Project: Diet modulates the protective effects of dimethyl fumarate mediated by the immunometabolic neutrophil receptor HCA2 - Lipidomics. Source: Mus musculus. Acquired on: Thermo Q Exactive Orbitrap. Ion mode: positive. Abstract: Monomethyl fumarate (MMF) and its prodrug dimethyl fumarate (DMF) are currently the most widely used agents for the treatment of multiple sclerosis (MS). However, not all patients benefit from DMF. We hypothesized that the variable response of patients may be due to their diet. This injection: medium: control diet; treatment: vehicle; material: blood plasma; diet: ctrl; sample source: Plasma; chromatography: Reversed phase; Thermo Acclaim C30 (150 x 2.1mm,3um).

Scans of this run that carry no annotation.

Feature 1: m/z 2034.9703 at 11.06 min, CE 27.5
mz,intensity
146.982,505
603.540,241
625.518,999
626.522,485
649.521,281
749.515,736
750.521,285
808.585,829
809.595,390
833.593,197

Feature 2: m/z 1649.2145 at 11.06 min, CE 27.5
mz,intensity
146.982,49
184.074,999
185.077,85
236.430,49
264.382,47
306.473,61
361.252,67
368.326,63
921.292,74
1227.464,75

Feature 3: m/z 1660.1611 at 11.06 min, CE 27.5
mz,intensity
184.074,999
198.089,325
225.201,264
302.422,261
342.040,278
514.576,384
530.949,341
757.497,322
1225.552,377
1449.098,425

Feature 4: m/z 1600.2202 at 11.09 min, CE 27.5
mz,intensity
125.000,33
184.074,999
185.077,121
186.078,41
198.089,22
502.330,21

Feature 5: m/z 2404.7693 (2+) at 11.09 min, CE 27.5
mz,intensity
603.530,91
625.518,547
626.525,137
649.518,355
749.512,579
750.523,139
773.506,197
808.583,999
809.585,245
832.584,366

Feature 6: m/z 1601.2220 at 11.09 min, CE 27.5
mz,intensity
125.000,34
184.074,999
185.078,156
186.079,66
198.090,52
502.329,51
506.366,22

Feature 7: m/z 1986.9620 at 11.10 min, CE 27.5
mz,intensity
146.982,393
184.074,202
198.090,145
502.331,97
603.537,266
625.518,999
626.524,90
749.511,651
808.585,661
809.589,89

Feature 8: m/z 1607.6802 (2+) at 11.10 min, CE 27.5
mz,intensity
625.518,999
626.522,404
649.518,460
650.526,205
749.509,637
750.513,375
773.512,170
808.584,948
809.586,644
832.584,207

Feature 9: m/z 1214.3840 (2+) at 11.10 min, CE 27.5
mz,intensity
625.520,999
626.526,532
649.521,536
650.521,314
749.514,496
750.516,395
774.516,328
808.589,674
809.590,382
832.586,332

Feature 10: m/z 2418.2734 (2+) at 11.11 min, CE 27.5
mz,intensity
356.856,209
406.950,207
625.523,500
749.517,622
808.582,999
809.589,473
954.237,249
1290.177,277
2946.234,366
2962.339,295

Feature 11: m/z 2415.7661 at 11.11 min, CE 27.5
mz,intensity
184.074,313
214.110,155
265.345,193
358.750,174
382.061,169
603.536,245
625.520,999
749.505,368
808.588,807
809.588,277

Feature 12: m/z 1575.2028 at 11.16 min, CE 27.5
mz,intensity
125.000,36
184.074,999
185.077,147
186.078,43
787.604,27
788.609,25

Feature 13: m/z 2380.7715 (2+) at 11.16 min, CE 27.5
mz,intensity
603.537,116
625.519,591
626.521,113
749.512,552
750.515,120
800.620,58
808.585,999
809.589,255
1594.178,88
1595.180,56

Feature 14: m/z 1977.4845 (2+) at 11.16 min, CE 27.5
mz,intensity
603.536,137
625.518,582
626.521,231
749.512,538
750.515,231
786.602,482
787.606,188
808.585,999
809.588,433
810.593,94

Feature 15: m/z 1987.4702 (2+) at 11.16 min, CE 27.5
mz,intensity
603.537,145
604.541,37
625.518,697
626.522,120
749.512,616
750.518,111
800.620,40
808.585,999
809.588,212
1594.183,73

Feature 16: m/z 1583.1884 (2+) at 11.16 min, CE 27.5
mz,intensity
502.331,165
603.537,191
625.519,843
626.522,340
749.511,707
750.514,287
786.603,423
787.606,236
808.584,999
809.589,496

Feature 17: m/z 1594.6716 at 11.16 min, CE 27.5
mz,intensity
146.982,486
184.074,44
198.090,71
603.536,278
625.518,999
626.522,147
749.512,500
750.514,76
808.585,454
809.590,75

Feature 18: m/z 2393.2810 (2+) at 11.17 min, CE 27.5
mz,intensity
603.538,141
625.518,598
626.522,146
649.521,144
749.512,562
750.513,179
773.512,118
808.585,999
809.589,387
832.589,158

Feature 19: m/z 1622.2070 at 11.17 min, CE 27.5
mz,intensity
125.000,30
146.982,23
184.074,999
185.077,27
198.089,26
378.991,25
502.331,29
603.542,29

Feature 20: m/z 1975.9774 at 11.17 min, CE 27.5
mz,intensity
146.982,131
184.074,999
198.091,63
603.535,87
625.519,346
626.522,43
749.513,216
786.597,94
808.585,239
809.595,48

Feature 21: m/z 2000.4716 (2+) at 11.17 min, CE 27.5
mz,intensity
603.536,179
625.518,644
626.522,266
649.516,225
749.512,612
750.515,217
773.517,121
808.585,999
809.588,359
832.590,164

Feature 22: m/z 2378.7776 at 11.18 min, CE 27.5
mz,intensity
184.074,999
198.089,250
502.331,296
506.363,216
603.538,140
625.520,248
749.512,168
808.584,235
1198.883,169
1199.380,157

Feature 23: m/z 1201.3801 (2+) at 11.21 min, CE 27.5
mz,intensity
198.089,40
465.240,39
603.535,199
604.541,92
625.519,999
626.521,271
749.512,597
750.515,213
808.585,747
809.590,274

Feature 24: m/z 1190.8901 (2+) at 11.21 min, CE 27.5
mz,intensity
184.074,999
603.535,77
625.520,266
626.523,67
749.513,197
750.512,46
786.608,95
808.586,235
809.592,93
1601.277,62

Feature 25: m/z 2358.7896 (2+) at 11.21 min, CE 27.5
mz,intensity
524.375,24
786.603,999
787.608,213
800.612,55
808.591,36
1572.201,248
1573.201,144

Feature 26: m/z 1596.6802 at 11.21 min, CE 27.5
mz,intensity
146.982,93
184.074,999
625.518,92
626.522,113
627.526,50
749.513,43
750.516,54
808.585,33
809.588,52
810.597,49

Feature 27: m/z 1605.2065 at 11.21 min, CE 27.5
mz,intensity
184.074,999
184.098,21
185.077,46
813.936,27

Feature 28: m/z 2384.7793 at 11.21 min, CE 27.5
mz,intensity
184.074,999
603.536,131
625.518,453
626.522,454
627.526,237
749.511,225
750.515,250
808.585,287
809.586,307
810.592,167

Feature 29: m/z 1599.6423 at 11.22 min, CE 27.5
mz,intensity
125.000,32
184.074,999
185.078,94
198.090,33
502.332,36

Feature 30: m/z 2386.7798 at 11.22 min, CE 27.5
mz,intensity
184.074,999
198.090,107
502.332,127
603.545,82
625.521,194
749.511,114
750.521,130
788.636,81
808.587,141
1634.346,100

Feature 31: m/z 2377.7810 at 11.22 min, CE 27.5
mz,intensity
184.074,999
198.089,246
502.333,296
506.364,150
603.541,141
625.519,193
749.510,166
805.573,185
808.586,187
1198.875,256

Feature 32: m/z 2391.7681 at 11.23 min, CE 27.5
mz,intensity
184.074,912
198.089,223
603.539,328
625.522,999
626.524,395
649.514,200
749.511,704
750.515,287
808.585,935
809.590,227

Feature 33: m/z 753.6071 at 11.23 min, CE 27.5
mz,intensity
86.097,28
91.953,69
184.074,999
185.155,24
189.192,22
387.754,24
424.947,25
560.255,23
728.061,24

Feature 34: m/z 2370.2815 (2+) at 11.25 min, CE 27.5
mz,intensity
625.519,514
626.522,170
749.511,526
750.516,185
786.604,418
787.608,141
808.586,999
809.588,375
1594.184,142
1595.179,125

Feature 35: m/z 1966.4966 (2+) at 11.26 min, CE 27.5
mz,intensity
524.377,23
786.603,999
787.607,485
788.610,90
800.619,43
801.610,23
808.587,44
1572.205,159
1573.210,199
1574.185,80

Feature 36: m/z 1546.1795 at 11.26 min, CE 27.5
mz,intensity
125.000,22
184.074,999

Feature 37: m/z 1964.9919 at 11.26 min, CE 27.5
mz,intensity
184.074,999
198.089,23
625.523,33
626.525,21
786.604,85
808.597,24

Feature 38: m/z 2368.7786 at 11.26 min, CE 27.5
mz,intensity
184.074,999
198.089,107
603.540,147
625.518,558
626.519,237
749.510,424
750.518,153
786.598,93
808.585,481
809.583,194

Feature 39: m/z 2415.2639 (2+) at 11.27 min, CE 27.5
mz,intensity
603.540,90
625.518,594
626.524,179
749.510,559
750.511,186
808.585,999
809.588,358
810.598,93
1594.180,104
1595.164,62

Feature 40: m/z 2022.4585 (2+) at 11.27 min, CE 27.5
mz,intensity
603.537,150
625.520,662
626.522,244
749.512,584
750.514,234
808.586,999
809.588,465
810.591,77
1594.189,82
1595.172,70

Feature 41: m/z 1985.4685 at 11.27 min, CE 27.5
mz,intensity
184.074,999
198.090,289
502.331,985
506.360,452
603.538,260
805.582,281
806.088,341
824.549,218
948.540,222
1199.373,296

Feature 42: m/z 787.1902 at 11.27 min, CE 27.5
mz,intensity
86.097,43
184.074,999

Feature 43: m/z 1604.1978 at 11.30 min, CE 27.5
mz,intensity
125.000,33
146.982,36
184.074,999
198.090,28
588.295,26
625.521,45
626.526,35
808.569,30
1179.140,27
1413.664,26

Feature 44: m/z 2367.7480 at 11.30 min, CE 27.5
mz,intensity
184.074,999
198.089,109
603.539,150
625.521,723
626.524,306
749.512,398
750.512,169
808.584,523
809.588,203
1383.137,109

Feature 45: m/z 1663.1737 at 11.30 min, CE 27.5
mz,intensity
146.982,518
603.540,235
625.521,999
626.521,454
749.512,725
750.522,254
808.585,673
809.582,447
1085.689,108
1286.107,107

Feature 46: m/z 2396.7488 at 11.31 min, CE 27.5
mz,intensity
184.074,419
603.535,309
604.542,123
625.518,999
626.522,394
627.526,124
749.513,548
750.514,299
808.585,789
809.583,340

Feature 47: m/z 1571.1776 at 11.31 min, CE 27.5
mz,intensity
125.000,24
184.074,999
198.090,28
786.606,51

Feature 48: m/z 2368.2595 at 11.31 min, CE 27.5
mz,intensity
184.074,965
198.090,140
603.534,198
625.520,999
626.523,259
749.512,631
750.516,172
808.587,695
809.591,430
810.584,125

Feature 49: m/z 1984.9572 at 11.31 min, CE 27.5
mz,intensity
146.981,150
184.074,999
198.090,251
502.329,407
506.363,289
603.536,171
625.521,360
626.528,168
749.522,170
1198.325,140

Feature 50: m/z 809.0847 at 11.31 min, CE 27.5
mz,intensity
81.070,42
86.097,301
91.954,73
146.982,999
184.074,51
465.239,39
603.536,188
625.519,409
626.521,55
749.514,69

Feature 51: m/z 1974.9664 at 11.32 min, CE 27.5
mz,intensity
146.982,629
184.074,839
603.544,218
625.517,999
626.517,305
749.515,567
750.520,240
808.583,805
809.595,311
1708.087,210

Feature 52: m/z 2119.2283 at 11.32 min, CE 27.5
mz,intensity
146.982,488
543.635,139
603.541,278
625.519,999
626.523,230
689.670,142
749.512,579
750.519,194
808.585,751
809.589,311

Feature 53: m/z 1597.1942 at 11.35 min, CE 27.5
mz,intensity
146.982,227
184.074,999
625.519,215
626.522,182
627.526,90
749.512,107
750.515,85
808.586,100
809.591,90
810.591,66

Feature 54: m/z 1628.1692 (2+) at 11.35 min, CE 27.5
mz,intensity
603.539,171
604.544,71
625.519,766
626.525,298
749.513,675
750.516,296
808.585,999
809.589,472
810.600,95
1595.200,80

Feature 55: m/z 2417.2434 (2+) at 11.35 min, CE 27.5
mz,intensity
603.536,107
625.519,605
626.520,230
749.516,538
750.517,170
751.520,79
808.585,999
809.591,408
810.587,87
1594.183,72

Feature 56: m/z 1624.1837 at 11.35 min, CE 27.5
mz,intensity
146.982,208
184.074,999
185.078,97
502.336,59
603.541,66
625.515,252
626.526,92
749.517,133
808.586,173
809.596,85

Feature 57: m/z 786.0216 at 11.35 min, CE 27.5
mz,intensity
86.097,40
184.074,999

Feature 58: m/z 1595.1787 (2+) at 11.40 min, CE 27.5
mz,intensity
465.240,32
603.536,210
604.540,117
625.519,938
626.522,517
749.512,717
750.515,439
808.585,999
809.588,688
1595.180,50

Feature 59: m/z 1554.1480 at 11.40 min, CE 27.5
mz,intensity
125.000,30
184.074,999
786.605,57

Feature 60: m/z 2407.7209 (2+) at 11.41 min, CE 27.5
mz,intensity
445.131,166
603.539,205
625.518,692
626.528,336
749.519,496
750.508,185
808.583,999
809.593,531
889.716,164
3997.060,244

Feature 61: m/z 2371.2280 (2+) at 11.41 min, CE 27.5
mz,intensity
603.542,175
625.521,437
626.533,208
749.511,290
750.518,258
808.586,999
809.592,419
1149.878,171
1595.168,175
1689.840,166

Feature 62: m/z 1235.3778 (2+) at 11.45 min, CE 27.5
mz,intensity
603.537,199
604.543,49
625.519,999
626.521,313
637.894,45
749.512,844
750.515,207
808.585,930
809.594,390
2143.521,49

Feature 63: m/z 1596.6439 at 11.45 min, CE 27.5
mz,intensity
146.982,399
184.074,999
604.541,123
625.519,427
626.523,393
627.525,173
749.513,161
750.517,178
808.587,160
809.589,203

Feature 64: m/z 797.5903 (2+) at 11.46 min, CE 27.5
mz,intensity
146.982,55
184.074,999
185.077,110
614.519,63
738.518,20

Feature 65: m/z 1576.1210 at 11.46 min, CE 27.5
mz,intensity
146.982,255
184.074,999
185.077,156
186.078,78
465.234,56
603.541,135
625.519,508
749.515,318
808.587,229
1113.537,46

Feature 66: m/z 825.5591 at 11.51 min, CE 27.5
mz,intensity
86.097,86
91.950,53
162.956,97
184.074,999
185.077,122

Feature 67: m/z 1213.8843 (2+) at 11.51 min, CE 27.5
mz,intensity
309.280,355
625.521,999
626.523,294
649.512,567
749.513,893
750.508,186
773.516,251
808.586,972
809.586,212
1217.365,197

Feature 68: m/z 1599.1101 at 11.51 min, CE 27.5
mz,intensity
146.982,205
184.074,999
185.077,78
219.176,53
509.422,84
603.541,121
625.520,192
626.523,218
749.513,122
1119.424,97

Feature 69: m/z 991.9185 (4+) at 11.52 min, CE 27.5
mz,intensity
275.855,41
280.824,44
309.279,999
310.284,176
508.979,58
711.382,61
903.650,59
989.526,61
2828.682,85
3700.509,77

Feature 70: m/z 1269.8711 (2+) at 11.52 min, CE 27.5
mz,intensity
266.729,86
456.940,87
603.531,172
625.516,662
626.526,250
749.510,629
750.516,172
808.582,999
809.588,248
988.581,119

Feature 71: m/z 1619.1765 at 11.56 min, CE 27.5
mz,intensity
146.982,772
625.516,999
626.524,401
649.517,469
650.522,296
749.519,443
750.513,321
808.593,438
809.590,328
1600.190,295

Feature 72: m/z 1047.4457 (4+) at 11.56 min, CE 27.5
mz,intensity
309.280,999
309.311,109
310.284,249
339.043,76
395.816,82
899.942,103
1177.382,107
1325.680,96
3662.688,130

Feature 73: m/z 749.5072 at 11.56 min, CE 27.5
mz,intensity
86.097,37
146.982,35
184.074,999
185.077,140

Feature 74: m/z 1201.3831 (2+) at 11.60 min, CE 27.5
mz,intensity
519.648,92
603.539,274
625.519,999
626.524,300
749.510,674
750.517,141
779.669,96
808.586,674
809.589,248
1730.925,104

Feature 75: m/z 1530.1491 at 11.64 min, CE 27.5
mz,intensity
125.000,35
146.982,22
184.074,999
786.611,22

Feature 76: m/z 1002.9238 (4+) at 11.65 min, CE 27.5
mz,intensity
309.280,999
310.284,192
368.280,59
456.497,55
506.711,99
808.596,100
851.613,69
1098.699,73
1165.340,80
1618.945,82

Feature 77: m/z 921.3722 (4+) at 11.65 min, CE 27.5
mz,intensity
309.280,999
310.285,161
630.721,71
934.068,71
988.701,65
1071.805,73
1466.147,71
1523.973,78
2220.843,84
3307.880,79

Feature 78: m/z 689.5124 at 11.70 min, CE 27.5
mz,intensity
91.954,102
125.091,31
139.929,34
184.074,42
192.115,40
339.290,117
351.229,109
385.232,34
632.705,37
689.513,999

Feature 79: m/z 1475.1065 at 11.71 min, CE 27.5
mz,intensity
146.983,868
186.077,227
204.087,249
603.536,221
625.521,999
651.535,343
749.507,435
775.518,253
808.581,360
1121.277,212

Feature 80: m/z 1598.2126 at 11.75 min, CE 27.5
mz,intensity
125.000,31
184.074,999
185.077,50
198.089,24

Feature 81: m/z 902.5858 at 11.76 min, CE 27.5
mz,intensity
71.073,24
86.097,332
146.982,887
188.009,25
309.278,25
491.254,28
629.551,216
651.535,999
775.527,367
834.601,276

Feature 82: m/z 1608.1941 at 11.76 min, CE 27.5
mz,intensity
146.982,650
184.074,999
591.545,175
613.524,290
629.559,179
651.531,629
737.515,297
775.525,385
796.585,182
834.605,256

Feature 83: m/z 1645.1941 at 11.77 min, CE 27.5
mz,intensity
146.982,829
625.517,330
649.526,216
650.524,202
651.536,999
652.538,168
675.537,236
775.527,359
832.578,274
834.602,367

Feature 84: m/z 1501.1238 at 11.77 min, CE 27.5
mz,intensity
146.982,886
629.551,259
634.197,237
651.533,999
652.536,649
775.519,389
834.596,263
835.606,381
1151.922,251
1193.542,255

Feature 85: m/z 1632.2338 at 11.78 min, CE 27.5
mz,intensity
146.982,237
184.074,999
408.416,34
629.555,85
651.534,405
652.540,53
680.227,37
686.055,34
775.526,193
834.601,106

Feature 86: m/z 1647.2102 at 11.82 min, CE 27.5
mz,intensity
146.982,488
184.074,78
629.552,199
630.558,121
651.535,999
652.538,564
775.527,439
776.531,290
834.603,337
835.604,259

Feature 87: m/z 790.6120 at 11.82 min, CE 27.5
mz,intensity
86.097,35
184.074,999

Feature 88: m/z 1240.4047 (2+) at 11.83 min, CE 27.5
mz,intensity
491.254,28
629.554,173
630.560,57
651.535,999
652.537,285
775.527,643
776.532,170
834.602,699
835.608,182
2008.826,26

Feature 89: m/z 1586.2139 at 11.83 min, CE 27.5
mz,intensity
146.982,40
184.074,999
338.686,22
651.539,30
1408.841,34

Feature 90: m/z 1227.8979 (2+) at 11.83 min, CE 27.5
mz,intensity
309.279,374
625.519,438
651.536,999
652.538,404
749.513,313
775.526,614
776.537,243
808.587,360
834.601,724
835.605,294

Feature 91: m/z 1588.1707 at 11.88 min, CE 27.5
mz,intensity
125.000,26
184.074,999
185.076,61
1457.935,20

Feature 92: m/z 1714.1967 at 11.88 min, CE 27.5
mz,intensity
146.982,365
332.829,112
461.949,136
629.559,250
651.535,999
743.104,147
775.527,572
834.608,412
996.271,134
1267.327,175

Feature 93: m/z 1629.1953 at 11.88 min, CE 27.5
mz,intensity
146.982,622
184.074,999
382.857,204
382.903,191
431.710,212
651.536,760
652.542,393
775.529,373
802.036,211
834.602,422

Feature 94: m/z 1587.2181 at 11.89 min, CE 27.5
mz,intensity
125.000,51
146.982,63
184.074,999
185.078,44
198.090,41
241.317,49
264.198,46
651.540,82
982.922,61
1492.285,64

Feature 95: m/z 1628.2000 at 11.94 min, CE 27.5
mz,intensity
146.982,450
184.074,999
351.284,191
394.328,191
418.342,223
443.670,195
499.362,197
528.229,232
651.534,696
1080.953,231

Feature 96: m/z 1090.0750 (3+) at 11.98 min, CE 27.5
mz,intensity
307.264,175
309.280,999
310.283,141
511.320,87
1110.849,109
2357.368,134
2393.837,132
2461.814,118

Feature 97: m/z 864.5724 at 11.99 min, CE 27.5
mz,intensity
86.097,63
91.952,63
146.982,92
184.074,999
613.517,59
737.513,38
796.596,29

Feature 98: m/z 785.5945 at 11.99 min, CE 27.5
mz,intensity
86.097,54
91.954,60
162.956,46
172.821,23
184.074,999
185.078,128
357.160,25
461.690,29

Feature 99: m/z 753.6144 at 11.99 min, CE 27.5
mz,intensity
86.097,34
91.952,117
184.074,999
367.829,24
554.441,27
625.242,28

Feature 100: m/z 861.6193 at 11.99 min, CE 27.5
mz,intensity
86.097,414
91.954,669
133.087,223
146.982,999
184.074,332
289.885,206
309.280,498
522.206,223
678.548,581
783.939,210

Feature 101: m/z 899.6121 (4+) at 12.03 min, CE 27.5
mz,intensity
309.280,999
310.282,175
320.231,32
383.311,34
519.198,37
831.549,57
937.604,43
1801.243,49
2249.451,60

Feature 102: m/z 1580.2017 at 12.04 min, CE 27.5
mz,intensity
146.982,999
184.073,344
249.030,317
585.534,431
651.536,898
652.538,600
709.522,683
710.522,672
768.581,524
775.527,602

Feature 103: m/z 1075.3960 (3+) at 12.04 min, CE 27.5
mz,intensity
307.262,138
309.280,999
310.283,208
454.848,98
494.984,88
496.644,100
516.819,85
2526.297,132
3160.642,125

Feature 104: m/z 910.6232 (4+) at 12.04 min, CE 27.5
mz,intensity
309.279,999
310.284,171
506.786,74
645.067,56
783.531,202
842.615,148
857.207,69
1290.232,84
1344.850,71
3415.024,83

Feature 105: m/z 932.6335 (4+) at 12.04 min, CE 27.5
mz,intensity
266.275,106
291.772,109
309.279,999
310.283,249
489.977,109
689.715,105
788.533,131
796.573,149
847.609,272
2635.751,150

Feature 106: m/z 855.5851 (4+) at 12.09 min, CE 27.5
mz,intensity
247.839,57
268.422,55
309.280,999
310.285,195
451.390,66
527.129,69
779.659,71

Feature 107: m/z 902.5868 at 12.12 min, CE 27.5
mz,intensity
86.097,312
91.954,59
146.982,757
309.280,34
341.306,30
491.258,39
629.555,188
651.535,999
775.528,341
834.600,223

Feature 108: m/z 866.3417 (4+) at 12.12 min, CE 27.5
mz,intensity
309.279,999
310.283,158
701.775,72
749.517,122
798.558,110
808.588,306
1534.771,81
2543.775,86
3088.630,79
3414.280,85

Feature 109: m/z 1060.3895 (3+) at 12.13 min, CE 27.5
mz,intensity
307.264,187
309.280,999
310.283,198
506.865,106
983.290,127
1007.643,108
1030.598,114
1329.167,112
1569.757,118
2027.649,140

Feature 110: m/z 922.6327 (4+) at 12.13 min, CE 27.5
mz,intensity
280.349,80
309.279,999
310.284,126
1646.225,118

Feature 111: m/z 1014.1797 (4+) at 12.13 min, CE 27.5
mz,intensity
309.279,999
310.282,268
506.759,195
551.152,209
809.587,345
1172.397,218
1248.039,205
1522.888,250
1704.885,233
2838.577,287

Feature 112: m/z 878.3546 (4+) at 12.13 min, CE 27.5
mz,intensity
309.280,999
310.284,246
626.521,118
627.525,89
667.607,96
683.507,106
742.574,110
751.530,167
809.587,206
810.590,243

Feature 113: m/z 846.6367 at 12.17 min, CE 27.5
mz,intensity
81.070,31
86.097,387
91.949,56
146.982,757
184.074,462
355.322,88
489.241,71
641.554,94
663.535,999
787.531,145

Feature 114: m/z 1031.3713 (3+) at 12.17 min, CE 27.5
mz,intensity
307.267,176
309.280,999
310.286,145
344.016,97
458.245,96
506.728,200
551.688,91
1601.230,132
1601.647,166

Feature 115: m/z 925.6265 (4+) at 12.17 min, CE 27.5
mz,intensity
309.279,999
310.283,184
362.737,153
473.790,167
506.847,289
852.560,234
2189.037,209
2819.947,237

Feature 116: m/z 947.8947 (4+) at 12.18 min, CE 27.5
mz,intensity
300.722,133
309.279,999
310.284,301
466.375,161
566.510,176
640.062,189
762.296,205
822.554,232
1275.000,214
2601.454,259

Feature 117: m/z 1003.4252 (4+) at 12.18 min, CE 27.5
mz,intensity
309.279,999
310.282,298
823.546,198
839.024,189
912.314,181
1181.031,195
1414.775,202
2187.147,248
2520.455,208
3292.484,218

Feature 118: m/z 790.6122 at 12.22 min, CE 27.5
mz,intensity
91.948,21
91.954,39
125.001,21
184.074,999
185.078,30
186.078,27
